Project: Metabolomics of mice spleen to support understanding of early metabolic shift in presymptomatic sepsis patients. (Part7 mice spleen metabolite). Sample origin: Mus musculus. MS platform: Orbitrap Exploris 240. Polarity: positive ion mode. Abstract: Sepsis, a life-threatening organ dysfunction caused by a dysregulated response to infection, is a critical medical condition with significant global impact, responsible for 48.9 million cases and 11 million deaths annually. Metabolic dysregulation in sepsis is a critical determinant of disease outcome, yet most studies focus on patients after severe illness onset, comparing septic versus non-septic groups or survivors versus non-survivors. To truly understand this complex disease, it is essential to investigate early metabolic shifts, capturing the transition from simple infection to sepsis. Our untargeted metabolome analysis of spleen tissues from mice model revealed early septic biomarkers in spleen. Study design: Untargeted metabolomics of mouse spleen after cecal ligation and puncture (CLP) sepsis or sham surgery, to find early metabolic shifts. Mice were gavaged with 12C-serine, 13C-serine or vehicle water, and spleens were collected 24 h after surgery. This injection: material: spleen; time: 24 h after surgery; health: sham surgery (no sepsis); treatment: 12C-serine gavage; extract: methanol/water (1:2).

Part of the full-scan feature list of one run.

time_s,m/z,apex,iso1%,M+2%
601,544.340,6.3e6,31,6
602,520.340,2.8e6,29,5
602,402.358,1.8e6,26,-
606,101.096,5.4e6,-,-
613,73.065,6.3e6,-,-
616,87.080,2.7e7,-,-
616,251.047,6.5e6,13,-
624,73.065,6.5e6,-,-
624,101.096,5.3e6,-,-
626,73.065,6.3e6,-,-
632,101.096,5.3e6,-,-
637,101.096,5.3e6,-,-
639,325.235,1.6e6,20,-
642,87.080,2.7e7,-,-
645,101.096,5.2e6,-,-
649,87.080,2.7e7,-,-
649,101.096,5.3e6,-,-
655,101.096,5.4e6,-,-
666,101.096,5.3e6,-,-
667,73.065,6.4e6,-,-
667,391.284,3.1e6,27,4
667,677.335,1.6e6,33,-
668,132.958,2.1e6,-,-
671,275.258,2.3e6,17,-
671,654.332,1.8e6,33,9
679,101.096,5.3e6,-,-
683,87.080,2.7e7,-,-
683,73.065,6.3e6,-,-
683,682.290,2.2e6,-,-
684,101.096,5.4e6,-,-
689,101.096,5.3e6,-,-
696,73.065,6.4e6,-,-
697,101.096,5.2e6,-,-
699,101.096,5.3e6,-,-
705,101.096,5.3e6,-,-
713,73.065,6.6e6,-,-
715,101.096,5.3e6,-,-
718,72.081,5.0e6,-,-
721,101.096,5.3e6,-,-
731,256.263,4.2e6,18,-
734,101.096,5.2e6,-,-
736,73.065,6.3e6,-,-
736,101.096,5.1e6,-,-
739,101.096,5.3e6,-,-
744,353.266,1.4e6,23,-
745,101.096,5.3e6,-,-
751,72.081,5.0e6,-,-
755,72.081,4.4e6,-,-
755,101.096,5.2e6,-,-
756,87.080,2.6e7,-,-
756,73.065,6.3e6,-,-
758,87.080,2.6e7,-,-
760,73.065,6.2e6,-,-
761,72.081,4.7e6,-,-
762,101.096,5.1e6,-,-
764,87.080,2.7e7,-,-
779,87.080,2.7e7,5,-
780,101.096,5.5e6,-,-
781,353.266,3.4e7,20,2
781,331.284,2.4e7,21,3
781,313.274,1.1e7,21,2
781,348.311,4.8e6,22,3
781,369.240,3.0e6,21,-
781,683.543,2.5e6,45,11
784,73.065,6.5e6,-,-
786,72.081,4.9e6,-,-
789,73.065,6.2e6,-,-
791,101.096,5.2e6,-,-
795,73.065,6.2e6,-,-
795,101.096,5.4e6,-,-
796,87.080,2.7e7,-,-
801,73.065,6.2e6,-,-
806,87.080,2.6e7,-,-
806,101.096,5.2e6,-,-
809,73.065,6.3e6,-,-
810,87.080,2.6e7,-,-
813,72.081,4.8e6,-,-
818,73.065,6.2e6,-,-
823,87.080,2.6e7,-,-
824,72.081,4.7e6,-,-
826,101.096,5.2e6,-,-
830,87.080,2.7e7,-,-
836,87.080,2.6e7,-,-
838,73.065,6.3e6,-,-
843,72.081,4.9e6,-,-
845,101.096,5.4e6,-,-
849,73.065,6.6e6,-,-
849,101.096,5.1e6,-,-
855,87.080,2.5e7,-,-
856,101.096,5.1e6,-,-
859,87.081,2.4e7,-,-
860,101.096,5.2e6,-,-
863,101.096,5.2e6,-,-
865,87.080,2.4e7,-,-
879,312.326,2.9e6,23,3
890,101.096,5.2e6,-,-
